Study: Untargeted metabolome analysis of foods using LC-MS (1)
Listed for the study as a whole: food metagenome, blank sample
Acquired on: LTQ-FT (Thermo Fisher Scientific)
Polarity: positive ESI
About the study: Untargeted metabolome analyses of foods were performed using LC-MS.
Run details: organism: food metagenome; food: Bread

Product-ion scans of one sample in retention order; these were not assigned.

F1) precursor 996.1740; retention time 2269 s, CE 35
980.260	74
949.617	100

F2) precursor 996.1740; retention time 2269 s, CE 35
980.794	100

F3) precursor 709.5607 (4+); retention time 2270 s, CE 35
1975.324	27
921.149	22
917.230	17
898.217	96
883.716	49
883.069	13
877.541	16
836.108	100
830.489	14
797.956	44
691.242	41
686.781	16
684.213	46
673.904	37

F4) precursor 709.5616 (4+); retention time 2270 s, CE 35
920.998	11
917.201	12
898.293	100
883.663	42
877.692	11
836.709	28
836.000	58
830.319	21
798.046	18
691.149	30
686.738	20
684.231	36
673.985	33
669.676	15

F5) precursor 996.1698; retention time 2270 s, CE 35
982.338	100
980.977	95

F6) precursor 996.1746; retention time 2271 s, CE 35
983.966	55
979.977	100
975.854	75

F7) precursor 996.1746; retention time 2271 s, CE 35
980.218	100
978.960	95
975.726	88

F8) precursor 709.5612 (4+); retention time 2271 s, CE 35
921.132	17
898.157	100
892.759	10
883.477	58
877.469	11
836.205	99
830.383	15
811.094	12
797.760	32
691.215	31
686.670	19
684.222	42
673.923	32
669.527	16

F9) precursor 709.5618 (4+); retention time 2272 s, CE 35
1991.652	35
898.434	98
897.752	31
892.285	20
883.620	80
836.651	60
836.004	100
830.255	23
798.105	30
691.273	57
686.963	21
684.206	52
674.081	32
669.822	24

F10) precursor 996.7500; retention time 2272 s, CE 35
982.471	56
980.458	100
966.506	64

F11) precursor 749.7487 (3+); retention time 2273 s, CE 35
1982.104	15
1974.901	14
1018.378	59
1015.879	27
973.827	8
932.533	7
926.282	9
920.006	8
910.751	28
856.183	6
720.224	12
679.244	100
658.629	17
649.586	16

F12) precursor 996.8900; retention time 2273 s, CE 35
981.599	94
980.425	100

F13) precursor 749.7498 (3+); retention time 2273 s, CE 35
1943.865	19
1938.148	12
1911.666	15
1018.861	13
1018.070	42
1015.614	21
973.690	11
925.963	22
920.080	15
910.608	32
855.989	23
726.848	22
679.149	100
649.476	16

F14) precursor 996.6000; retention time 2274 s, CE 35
984.156	64
982.326	100
974.232	91
966.060	66

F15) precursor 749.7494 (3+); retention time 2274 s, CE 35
1970.689	11
1935.145	8
1018.321	50
1015.835	20
973.759	9
932.592	8
920.259	14
911.221	12
910.555	17
856.209	7
720.266	17
679.217	100
658.537	13
649.644	19

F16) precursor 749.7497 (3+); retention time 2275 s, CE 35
1930.170	11
1315.679	10
1018.700	11
1018.017	45
1015.570	20
926.032	26
920.174	22
910.595	26
855.941	14
726.843	25
720.205	22
679.150	100
658.457	16
649.501	13

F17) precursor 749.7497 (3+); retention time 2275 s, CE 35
1992.200	9
1960.822	9
1019.319	6
1018.374	41
1015.882	16
973.845	6
932.528	5
920.400	13
910.828	30
720.613	15
719.884	8
679.379	100
658.566	12
649.724	12

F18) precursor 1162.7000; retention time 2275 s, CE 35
1143.166	100
1140.730	84
1126.810	78
1122.159	87
1115.045	89
1110.099	85

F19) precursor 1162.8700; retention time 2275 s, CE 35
1147.864	72
1145.976	100
1144.778	40
1143.639	74
1141.015	46
1138.703	53
1133.435	39
1131.676	47
1121.942	44
1101.892	40

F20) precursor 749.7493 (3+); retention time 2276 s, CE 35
1982.613	10
1315.654	5
1018.328	51
1015.792	22
973.762	5
932.533	8
926.373	5
920.346	17
910.788	29
720.300	19
679.274	100
658.424	11
649.643	12
613.864	5

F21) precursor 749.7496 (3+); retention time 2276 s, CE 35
1989.356	13
1981.535	8
1018.150	45
1015.636	20
932.514	9
925.978	21
920.105	21
910.358	26
856.007	19
726.822	26
720.010	16
679.114	100
658.493	16
649.431	15

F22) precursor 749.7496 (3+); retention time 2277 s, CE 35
1315.721	4
1019.244	9
1018.370	33
1016.306	14
1015.533	10
932.569	6
921.131	5
920.287	14
910.861	26
720.360	18
679.390	100
658.672	13
649.727	13
614.065	4

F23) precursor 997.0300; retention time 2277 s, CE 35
980.707	100
976.627	79

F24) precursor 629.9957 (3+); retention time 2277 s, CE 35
855.173	17
854.253	98
825.793	49
797.752	90
797.064	100
747.633	12
719.178	19
618.274	15
609.795	9
590.447	9
569.793	8
563.847	9
561.812	10
296.156	8

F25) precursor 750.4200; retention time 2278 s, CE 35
739.639	3
731.895	2
728.804	2
720.421	23
680.280	4
679.368	100
673.412	2
659.062	7
658.380	12
649.704	16
614.148	2
597.105	3
528.409	4
428.268	2

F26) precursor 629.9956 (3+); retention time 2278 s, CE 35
854.799	33
854.078	32
845.351	9
825.838	32
798.148	6
797.287	100
747.778	9
719.662	6
718.971	10
618.549	12
610.288	8
569.916	6
562.036	7
439.991	7

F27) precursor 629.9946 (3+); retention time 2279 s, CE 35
854.222	62
845.270	8
825.733	40
797.226	100
747.653	8
719.193	11
668.625	5
618.642	5
617.898	7
610.284	6
609.266	5
562.104	4
439.802	5
296.115	5

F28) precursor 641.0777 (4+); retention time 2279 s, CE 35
1999.226	8
1997.811	14
1992.819	16
1946.293	7
810.495	100
804.376	7
786.760	31
780.876	13
757.784	47
708.639	41
702.530	4
603.703	35
585.770	14
439.174	6

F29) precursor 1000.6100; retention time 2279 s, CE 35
988.236	89
978.933	66
971.612	73
968.280	100

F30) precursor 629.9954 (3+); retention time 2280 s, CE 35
854.328	68
825.781	31
798.188	5
797.288	100
747.750	9
719.417	12
618.622	7
617.922	7
610.387	5
609.602	5
590.373	5
569.862	5
562.154	9
296.166	5

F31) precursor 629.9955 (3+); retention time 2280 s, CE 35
854.698	37
854.034	63
825.750	47
797.664	52
797.052	100
747.660	13
719.055	13
640.274	9
618.226	12
617.348	9
609.764	10
569.915	12
563.855	10
562.075	10

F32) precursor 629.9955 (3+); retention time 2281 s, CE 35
854.785	38
854.045	28
825.772	36
798.220	20
797.249	100
788.268	5
747.793	11
719.319	19
618.190	10
610.253	9
590.599	6
562.133	6
440.005	7
296.084	6

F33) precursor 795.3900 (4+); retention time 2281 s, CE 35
1923.004	45
1050.414	67
1027.801	47
960.415	25
959.596	98
950.027	25
858.711	24
784.200	100
779.941	32
769.228	89
764.557	30
762.723	26
762.022	47
634.813	28

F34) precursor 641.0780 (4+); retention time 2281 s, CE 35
1970.245	6
1935.151	8
1917.532	34
810.471	100
786.795	22
780.576	8
757.823	59
717.565	7
708.725	65
628.937	8
603.487	30
590.618	9
585.798	8
439.119	6

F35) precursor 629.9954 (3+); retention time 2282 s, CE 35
854.214	67
845.172	9
826.172	9
825.550	25
797.196	100
788.089	6
747.487	6
719.631	5
718.962	7
618.031	9
610.393	7
609.319	7
572.688	9
562.054	6

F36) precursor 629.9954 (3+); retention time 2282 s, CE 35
854.710	41
854.061	31
826.623	7
825.752	32
798.190	17
797.297	100
748.161	7
719.212	11
618.631	7
610.200	14
609.255	6
590.755	7
570.012	7
562.031	6

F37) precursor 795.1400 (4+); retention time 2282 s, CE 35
1979.464	78
1050.190	40
1027.786	55
992.648	37
959.604	100
953.574	35
950.142	51
784.044	71
779.834	40
768.891	94
764.440	59
762.220	95
757.649	35
635.110	54

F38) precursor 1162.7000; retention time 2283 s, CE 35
1147.823	62
1146.081	100
1144.791	36
1143.843	60
1140.451	34
1133.240	34
1126.339	41
1121.280	30
1116.942	39

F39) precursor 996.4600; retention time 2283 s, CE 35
984.183	40
982.497	75
980.041	87
978.427	100
972.326	38
968.737	58
965.964	66
923.137	51

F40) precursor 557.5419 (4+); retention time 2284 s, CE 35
1989.346	3
1984.756	4
1963.992	5
717.867	10
713.570	3
680.760	80
644.061	4
643.007	100
631.068	6
548.994	5
546.575	4
545.665	4
538.533	3
510.832	10

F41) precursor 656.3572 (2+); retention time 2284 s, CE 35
1020.695	38
892.570	20
891.596	100
764.728	70
737.055	21
736.433	58
730.426	30
695.498	24
642.523	36
639.093	43
617.170	23
599.016	20
582.478	57
421.168	21

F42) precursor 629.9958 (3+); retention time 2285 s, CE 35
855.082	26
854.289	93
845.368	17
826.367	29
825.680	37
798.291	52
797.595	68
796.992	100
747.576	14
719.228	23
618.826	11
618.094	22
610.141	19
609.210	11

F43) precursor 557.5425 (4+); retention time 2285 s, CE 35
1983.595	3
1968.395	15
1946.633	7
1943.726	13
717.665	9
713.587	4
680.632	69
648.155	6
642.979	100
567.626	5
548.712	5
546.016	6
510.705	18
284.065	4

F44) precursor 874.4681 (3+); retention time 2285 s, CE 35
1990.266	7
1985.864	9
1970.096	12
1253.809	74
1204.281	11
1017.817	8
978.716	6
862.130	9
861.099	8
859.799	8
839.031	10
836.249	100
802.913	8
745.419	8

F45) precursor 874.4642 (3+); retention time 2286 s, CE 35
1960.533	19
1952.071	19
1253.715	59
1204.232	16
1017.694	18
996.969	11
862.957	17
856.368	15
850.295	11
844.635	10
836.188	100
825.438	19
803.276	15
745.416	15

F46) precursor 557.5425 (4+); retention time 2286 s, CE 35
1989.605	3
1980.411	4
1974.926	6
1949.325	3
1912.593	7
717.764	8
713.765	5
680.780	55
643.049	100
548.499	4
545.871	4
510.879	12
482.614	3
283.961	3

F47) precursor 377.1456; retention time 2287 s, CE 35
359.228	20
341.294	1
334.108	1
243.076	100

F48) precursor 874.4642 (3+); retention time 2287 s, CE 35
1989.206	19
1987.622	67
1985.988	41
1983.225	13
1980.318	100
1972.314	19
1962.465	14
1032.385	16
994.044	16
862.074	27
855.874	15
838.537	13
825.781	16
817.288	19

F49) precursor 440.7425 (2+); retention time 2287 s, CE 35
749.450	8
693.519	5
692.432	35
635.525	3
537.352	3
536.340	25
431.862	100
422.739	9
417.749	7
409.827	8
389.289	4
345.107	10
317.272	6
189.105	6

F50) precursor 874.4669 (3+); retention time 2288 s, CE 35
1997.589	24
1981.704	66
1978.230	25
1905.845	21
1253.645	69
1204.160	22
1031.750	54
1000.288	19
862.330	28
860.622	35
859.912	37
836.195	100
826.558	30
825.611	43

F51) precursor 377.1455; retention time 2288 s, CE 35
359.276	22
243.080	100
199.957	1

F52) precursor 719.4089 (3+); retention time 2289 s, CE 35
1991.549	35
1990.230	35
1083.642	45
1074.476	69
1073.575	100
925.088	37
820.896	30
707.628	62
701.018	29
686.605	30
606.378	28
542.639	34
537.987	38
537.316	53

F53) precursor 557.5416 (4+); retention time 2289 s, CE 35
1993.108	5
1991.702	5
1987.464	4
1972.974	6
717.572	4
713.655	6
680.804	70
669.824	6
643.057	100
615.039	5
545.890	7
536.460	5
523.171	4
510.755	9

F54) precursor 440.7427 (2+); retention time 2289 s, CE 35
749.496	16
692.450	49
620.366	3
536.295	29
492.259	4
431.832	100
422.652	9
417.831	8
409.752	9
345.243	14
327.205	3
317.232	5
188.993	5
160.980	3

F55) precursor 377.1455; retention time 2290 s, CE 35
359.251	22
334.233	2
244.208	1
243.061	100

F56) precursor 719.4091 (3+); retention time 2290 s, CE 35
1999.149	27
1994.121	26
1962.692	28
1905.119	81
1083.608	42
1074.575	61
1073.599	100
956.266	31
868.632	29
821.339	32
707.556	31
542.418	46
537.448	45
528.546	28

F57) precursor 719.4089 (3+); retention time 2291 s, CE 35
1997.224	51
1975.236	59
1083.664	56
1074.601	49
1073.585	100
976.279	34
955.520	35
924.958	38
821.264	40
707.546	65
686.463	33
606.326	34
537.313	43
509.613	51

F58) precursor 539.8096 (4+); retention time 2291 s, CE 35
1998.998	100
1988.806	22
1969.695	21
734.463	17
712.241	49
670.459	25
656.088	58
655.446	66
651.027	34
645.095	32
606.456	59
517.889	36
511.826	22
475.123	22

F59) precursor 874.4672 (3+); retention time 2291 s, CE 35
1999.408	21
1980.618	27
1978.193	30
1971.949	26
1967.335	27
1862.559	34
1253.672	57
1031.999	53
953.082	23
861.802	38
856.490	33
836.144	100
826.606	32
825.586	56

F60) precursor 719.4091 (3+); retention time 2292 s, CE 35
1952.207	34
1923.175	76
1083.708	29
1074.569	32
1073.602	100
955.969	31
925.509	27
821.166	30
707.574	31
705.230	31
679.221	27
650.958	28
537.421	51
509.512	28

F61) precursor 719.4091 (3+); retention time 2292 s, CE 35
1997.667	57
1993.033	63
1932.425	100
1906.557	32
1083.603	33
1074.598	39
1073.631	77
868.959	27
707.544	33
705.263	35
698.020	30
650.817	27
542.477	36
537.620	47

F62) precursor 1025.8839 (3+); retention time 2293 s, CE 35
1994.677	29
1986.971	52
1980.718	15
1962.182	16
1900.774	100
1825.792	19
1465.436	15
1401.289	51
1262.964	16
1253.783	92
1017.796	17
1006.511	19
997.109	13
570.499	19

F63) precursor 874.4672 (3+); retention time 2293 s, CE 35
1985.993	35
1984.095	34
1981.612	80
1973.317	31
1972.398	25
1969.071	33
1964.809	51
1963.392	92
1897.183	24
1253.623	63
1031.617	35
836.125	100
830.860	30
826.439	28

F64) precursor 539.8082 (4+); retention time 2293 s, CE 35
1987.894	32
1954.234	15
734.470	16
712.203	45
670.170	30
663.902	17
655.640	100
650.945	26
645.101	15
606.352	39
531.313	13
517.808	36
511.823	22
474.949	22

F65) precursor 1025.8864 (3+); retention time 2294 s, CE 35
1977.122	28
1965.694	16
1946.673	87
1924.930	38
1846.980	26
1465.435	20
1401.222	67
1351.574	32
1253.725	100
1152.132	19
1017.707	18
1007.717	25
570.361	28
551.628	16

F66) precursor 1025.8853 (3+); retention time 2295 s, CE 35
1993.084	24
1489.773	16
1465.631	36
1401.546	78
1352.029	37
1263.798	21
1254.296	55
1253.690	100
1151.590	17
1017.636	24
1005.608	15
963.325	24
570.390	24
551.459	16

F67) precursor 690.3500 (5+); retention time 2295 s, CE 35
1967.288	35
838.350	100
821.467	60
814.440	29
811.941	25
809.304	59
804.719	23
802.345	60
797.518	42
784.445	29
681.319	90
671.347	25
670.635	28
665.466	29

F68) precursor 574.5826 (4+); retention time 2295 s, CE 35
1993.434	5
1983.653	3
1970.099	4
1948.621	4
728.280	2
696.450	3
695.461	100
657.805	67
640.502	3
602.747	2
563.206	3
521.867	19
493.744	3
213.018	4

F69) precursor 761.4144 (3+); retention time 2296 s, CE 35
1989.672	61
1983.653	26
1962.303	39
1955.895	68
1265.557	56
1067.934	26
956.257	30
955.538	100
878.732	30
868.145	60
750.230	33
735.059	24
509.372	64
373.356	33

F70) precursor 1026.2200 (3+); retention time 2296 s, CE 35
1994.834	22
1990.528	20
1963.362	23
1962.416	21
1958.919	41
1946.006	24
1932.174	19
1719.856	20
1465.387	21
1401.190	55
1351.540	51
1253.703	100
963.125	17
570.479	29

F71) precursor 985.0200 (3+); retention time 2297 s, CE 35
1985.390	83
1909.534	100
1858.706	30
1816.993	28
1384.376	38
1372.660	24
1371.900	68
1370.799	85
1362.887	51
1361.848	26
970.106	71
946.541	24
932.140	51
930.684	22

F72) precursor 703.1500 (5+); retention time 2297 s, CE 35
1895.174	7
1849.516	10
946.887	11
846.133	100
831.873	43
817.504	89
810.707	6
792.911	27
745.654	11
691.252	6
689.190	11
684.660	7
677.129	12
675.980	9

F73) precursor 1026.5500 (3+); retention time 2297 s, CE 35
1999.540	13
1866.884	11
1466.004	16
1465.365	23
1401.399	77
1351.911	27
1263.438	25
1254.940	15
1253.970	100
1204.460	11
1017.612	12
963.677	10
570.426	20
551.515	16

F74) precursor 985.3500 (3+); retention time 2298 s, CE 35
1384.859	38
1383.773	35
1372.216	47
1371.569	45
1370.847	76
1363.402	18
1362.374	26
1348.771	28
970.242	100
946.640	34
938.064	24
937.406	29
931.402	16
908.891	19

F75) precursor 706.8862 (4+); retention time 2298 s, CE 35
1926.810	14
887.403	79
863.720	100
823.698	8
821.053	37
812.129	9
751.032	47
695.192	9
694.025	8
692.667	6
683.153	9
665.751	83
647.970	31
575.282	6

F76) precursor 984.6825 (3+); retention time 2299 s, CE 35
1986.713	25
1384.302	32
1372.302	52
1371.564	100
1370.725	94
1362.635	35
1349.890	25
970.552	50
969.902	23
947.391	39
937.423	58
932.356	35
930.742	31
923.018	27

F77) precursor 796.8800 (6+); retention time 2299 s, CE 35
1988.752	15
1970.696	7
1944.505	14
1092.953	5
1036.190	5
933.424	6
929.870	10
926.437	5
907.730	100
904.025	11
864.740	10
852.271	6
846.460	5
821.528	5

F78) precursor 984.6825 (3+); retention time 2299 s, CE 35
1988.567	85
1969.610	91
1965.379	35
1385.005	34
1384.211	45
1372.308	92
1371.422	70
1370.658	40
970.148	100
947.663	43
946.727	45
937.390	28
931.491	29
909.429	36

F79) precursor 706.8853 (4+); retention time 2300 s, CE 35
1965.021	4
1927.901	3
888.587	4
887.496	100
863.807	99
821.124	36
812.139	6
751.095	37
666.767	6
665.864	71
661.602	6
649.845	5
648.115	44
575.486	7

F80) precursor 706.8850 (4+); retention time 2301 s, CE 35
1986.026	8
1982.460	10
1975.927	14
1967.471	5
1958.085	15
1948.313	25
887.340	76
863.727	100
823.481	5
821.053	27
812.258	6
750.939	44
665.760	89
648.007	30

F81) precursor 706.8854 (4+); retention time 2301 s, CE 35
1997.731	15
1995.437	4
1985.766	8
887.533	80
881.369	6
863.799	100
821.088	38
812.043	4
751.048	43
695.512	4
689.149	4
665.898	80
648.014	31
575.375	7

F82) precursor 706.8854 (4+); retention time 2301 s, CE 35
1980.335	10
1911.065	24
887.313	100
863.630	91
820.951	28
817.870	7
787.554	7
782.906	7
750.919	35
697.139	14
695.991	10
693.934	8
665.811	66
647.893	31

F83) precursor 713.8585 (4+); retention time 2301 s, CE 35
1894.865	10
891.587	100
885.632	7
848.813	27
810.461	18
786.785	7
757.838	19
702.999	7
702.385	7
701.408	6
700.709	6
698.445	17
668.812	9
637.177	5

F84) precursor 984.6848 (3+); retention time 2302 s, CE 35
1384.473	37
1383.751	30
1371.812	100
1370.786	73
1363.287	36
1348.908	23
970.653	32
969.907	52
964.571	29
947.684	27
946.755	41
937.510	61
931.981	30
914.609	41

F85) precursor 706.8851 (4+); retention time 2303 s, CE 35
1988.366	7
1957.830	4
1945.805	4
1859.247	6
887.399	77
881.537	5
863.690	100
820.995	32
812.212	4
750.962	41
694.297	4
665.842	85
647.980	29
575.271	5

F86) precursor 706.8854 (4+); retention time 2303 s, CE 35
1994.366	4
1979.574	7
1961.370	5
887.511	88
881.528	3
863.865	100
839.467	3
821.141	31
751.105	36
665.911	87
649.093	3
648.039	31
616.065	6
575.447	3

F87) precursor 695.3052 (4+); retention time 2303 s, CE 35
898.256	26
884.261	13
883.403	24
879.699	64
878.988	82
873.444	11
817.990	11
817.138	100
779.372	17
778.641	30
684.352	15
659.793	46
655.824	18
655.098	11

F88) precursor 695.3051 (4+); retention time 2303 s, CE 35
1913.963	4
898.455	10
884.287	8
883.507	20
879.237	100
835.483	4
817.170	100
813.430	6
810.836	5
778.809	37
684.499	8
662.752	5
659.805	34
655.309	13

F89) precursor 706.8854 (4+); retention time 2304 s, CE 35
887.280	92
881.373	7
864.395	10
863.612	100
820.930	35
750.911	53
697.229	16
694.528	18
692.695	12
691.729	11
688.220	12
678.064	9
665.689	98
647.927	39

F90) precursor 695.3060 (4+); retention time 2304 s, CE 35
898.217	21
883.475	23
879.204	100
877.514	4
873.138	7
835.591	6
817.168	96
813.164	10
811.106	6
778.869	42
684.316	20
663.118	5
659.632	31
655.546	22

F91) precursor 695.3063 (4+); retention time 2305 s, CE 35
898.743	9
898.018	14
884.038	16
883.318	23
879.629	59
878.969	65
817.965	12
817.161	100
811.154	14
779.426	12
778.744	42
684.536	18
659.792	38
655.535	18
